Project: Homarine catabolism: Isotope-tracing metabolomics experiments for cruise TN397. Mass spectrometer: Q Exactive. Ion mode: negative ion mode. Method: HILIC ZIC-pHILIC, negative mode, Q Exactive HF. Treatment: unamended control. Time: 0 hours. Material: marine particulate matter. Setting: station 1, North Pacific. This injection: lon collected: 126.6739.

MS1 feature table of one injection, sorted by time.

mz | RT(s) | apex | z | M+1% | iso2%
168.0772 | 1275 | 7.2e4 | - | - | -
153.0662 | 1275 | 5.4e4 | - | - | -
143.0453 | 1275 | 4.5e4 | - | - | -
160.0622 | 1276 | 1.8e5 | - | - | -
103.0390 | 1276 | 4.4e4 | - | - | -
61.0173 | 1277 | 3.9e5 | - | - | -
93.0003 | 1277 | 5.5e4 | - | - | -
149.9618 | 1278 | 4.7e4 | - | - | -
61.0165 | 1281 | 5.0e5 | - | - | -
176.0573 | 1281 | 8.2e4 | - | - | -
141.0660 | 1281 | 8.1e4 | - | - | -
61.0367 | 1281 | 7.7e4 | - | - | -
148.0621 | 1281 | 7.2e4 | - | - | -
121.0591 | 1281 | 6.4e4 | - | - | -
220.0835 | 1281 | 4.7e4 | - | - | -
144.0195 | 1281 | 4.7e4 | - | - | -
61.0012 | 1281 | 3.1e5 | - | - | -
213.0735 | 1281 | 6.6e4 | - | - | -
189.0415 | 1281 | 5.1e4 | - | - | -
96.0274 | 1281 | 4.4e4 | - | - | -
156.0407 | 1282 | 5.9e4 | - | - | -
108.0322 | 1282 | 4.4e4 | - | - | -
97.0396 | 1284 | 5.5e5 | - | - | -
65.9974 | 1284 | 5.1e5 | - | - | -
104.0243 | 1284 | 1.9e5 | - | - | -
61.0087 | 1284 | 1.3e5 | - | - | -
79.0290 | 1284 | 1.2e5 | - | - | -
82.9598 | 1284 | 6.0e4 | - | - | -
214.0806 | 1285 | 8.5e4 | - | - | -
113.0234 | 1285 | 5.1e4 | - | - | -
191.9751 | 1285 | 4.5e4 | - | - | -
61.0166 | 1286 | 5.0e5 | - | - | -
211.0736 | 1286 | 4.9e4 | - | - | -
68.0243 | 1286 | 4.6e4 | - | - | -
180.9576 | 1287 | 6.1e4 | - | - | -
178.0729 | 1287 | 4.5e4 | - | - | -
181.0726 | 1288 | 4.8e4 | - | - | -
255.1001 | 1288 | 4.3e4 | - | - | -
146.0352 | 1289 | 2.4e5 | - | - | -
203.0571 | 1289 | 8.1e4 | - | - | -
190.0618 | 1289 | 6.3e4 | - | - | -
164.0652 | 1289 | 6.2e4 | - | - | -
131.0435 | 1289 | 4.4e4 | - | - | -
136.9392 | 1290 | 7.7e4 | - | - | -
61.0012 | 1291 | 3.8e5 | - | - | -
115.0058 | 1291 | 8.0e4 | - | - | -
103.0390 | 1292 | 4.6e4 | - | - | -
61.0270 | 1293 | 1.0e5 | - | - | -
213.0887 | 1293 | 6.9e4 | - | - | -
61.0172 | 1294 | 5.0e5 | - | - | -
228.0698 | 1294 | 4.8e4 | - | - | -
100.9845 | 1295 | 1.5e5 | - | - | -
139.0616 | 1295 | 4.5e4 | - | - | -
61.0085 | 1295 | 1.2e5 | - | - | -
93.0447 | 1295 | 7.1e4 | - | - | -
61.0430 | 1296 | 4.6e4 | - | - | -
61.0360 | 1297 | 1.1e5 | - | - | -
61.0106 | 1297 | 6.2e4 | - | - | -
214.9335 | 1297 | 4.7e4 | - | - | -
93.0003 | 1298 | 6.3e4 | - | - | -
129.0548 | 1299 | 7.9e4 | - | - | -
207.0884 | 1299 | 6.3e4 | - | - | -
220.0838 | 1299 | 5.3e4 | - | - | -
164.0570 | 1299 | 4.5e4 | - | - | -
157.0114 | 1303 | 5.5e4 | - | - | -
80.0242 | 1303 | 5.0e4 | - | - | -
96.0318 | 1304 | 4.6e4 | - | - | -
229.0844 | 1304 | 4.5e4 | - | - | -
122.0713 | 1305 | 6.5e4 | - | - | -
208.9497 | 1305 | 4.7e4 | - | - | -
213.0736 | 1306 | 7.2e4 | - | - | -
68.0242 | 1307 | 5.0e4 | - | - | -
211.0734 | 1308 | 6.3e4 | - | - | -
237.0893 | 1308 | 5.4e4 | - | - | -
199.0735 | 1310 | 5.2e4 | - | - | -
112.0029 | 1310 | 5.1e4 | - | - | -
255.1003 | 1310 | 4.7e4 | - | - | -
107.0240 | 1310 | 5.3e5 | 1 | 9 | -
61.0175 | 1310 | 3.8e5 | - | - | -
76.9902 | 1310 | 2.1e5 | - | - | -
113.0234 | 1310 | 4.4e4 | - | - | -
164.0653 | 1311 | 6.9e4 | - | - | -
126.0187 | 1311 | 6.6e4 | - | - | -
136.0143 | 1311 | 6.1e4 | - | - | -
219.0885 | 1311 | 5.8e4 | - | - | -
108.0322 | 1311 | 4.3e4 | - | - | -
238.9488 | 1311 | 4.3e4 | - | - | -
230.1047 | 1312 | 4.8e4 | - | - | -
139.0140 | 1313 | 4.8e4 | - | - | -
272.9245 | 1314 | 7.2e4 | - | - | -
61.0087 | 1316 | 1.3e5 | - | - | -
214.0803 | 1316 | 7.9e4 | - | - | -
61.0019 | 1317 | 1.5e5 | - | - | -
61.0270 | 1317 | 8.9e4 | - | - | -
132.0387 | 1317 | 5.0e4 | - | - | -
218.0682 | 1318 | 5.2e4 | - | - | -
192.0775 | 1318 | 4.8e4 | - | - | -
69.0163 | 1320 | 5.0e4 | - | - | -
182.0566 | 1322 | 6.7e4 | - | - | -
203.0571 | 1323 | 6.4e4 | - | - | -
